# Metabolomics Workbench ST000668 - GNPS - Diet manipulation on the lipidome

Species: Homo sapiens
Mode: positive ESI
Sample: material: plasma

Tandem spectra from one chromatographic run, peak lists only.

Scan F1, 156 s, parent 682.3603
<moz>525.1790 581.2426 637.3047 675.2604 682.3624</moz>
<abundance>30 137 209 100 999</abundance>

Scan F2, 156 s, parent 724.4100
<moz>88.1133 581.2438 637.3030 682.3616 695.3573 724.4095</moz>
<abundance>219 27 46 186 871 999</abundance>

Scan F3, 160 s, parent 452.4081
<moz>89.0601 133.0848 149.0223 151.0938 167.0332 177.1115 191.0693 195.1209 239.1477 413.3202 435.3680</moz>
<abundance>99 447 199 66 47 81 31 53 999 906 355</abundance>

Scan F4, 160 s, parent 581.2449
<moz>177.1126 184.0731 195.1219 239.1478 337.0178 391.2773 391.3437 393.0920 399.2032 413.3199 435.3647 452.3906 469.1145 525.1805 532.3732 533.2786 550.3835 581.2385</moz>
<abundance>35 242 32 625 46 41 36 54 42 574 410 556 32 160 71 261 882 999</abundance>

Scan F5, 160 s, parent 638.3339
<moz>337.0233 393.0851 394.0885 413.3234 452.3933 470.1216 525.1790 526.1826 550.3842 581.2413 582.2456 621.3071</moz>
<abundance>67 52 39 39 38 32 96 234 74 272 999 66</abundance>

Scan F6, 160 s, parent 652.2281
<moz>337.0226 393.0853 525.1761 526.1818 581.2419 582.2443 621.3066 638.3072</moz>
<abundance>42 35 53 165 89 592 40 999</abundance>

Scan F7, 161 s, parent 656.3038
<moz>527.1854 582.2458 583.2488 637.3031 638.3071 639.3098</moz>
<abundance>46 98 270 36 92 999</abundance>

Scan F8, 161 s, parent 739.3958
<moz>102.1281 526.1814 527.1840 581.2414 582.2440 583.2484 637.3035 638.3060 639.3102 656.3388 659.2842</moz>
<abundance>37 63 117 41 149 532 54 67 999 114 66</abundance>

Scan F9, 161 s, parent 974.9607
<moz>527.1839 581.2405 582.2452 583.2480 637.3040 638.3066 639.3099 640.3095 654.3288 655.3337 656.3382 659.2859 660.2878 739.4243 974.9554</moz>
<abundance>39 120 86 180 999 276 415 38 214 56 63 680 115 234 30</abundance>

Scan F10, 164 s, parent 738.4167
<moz>60.0839 101.1075 102.0921 102.1279 151.0955 347.3141 364.3411 525.1761 581.2408 637.3038 659.2841 736.0656 738.4202</moz>
<abundance>5 6 7 131 144 105 73 13 41 122 14 5 999</abundance>

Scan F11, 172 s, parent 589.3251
<moz>59.0628 263.1281 397.2010 411.1793 531.2735 576.3306 589.3263</moz>
<abundance>408 44 63 29 635 250 999</abundance>

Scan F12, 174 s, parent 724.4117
<moz>88.1124 531.2734 618.3756 618.4739 724.4071</moz>
<abundance>66 52 999 166 737</abundance>
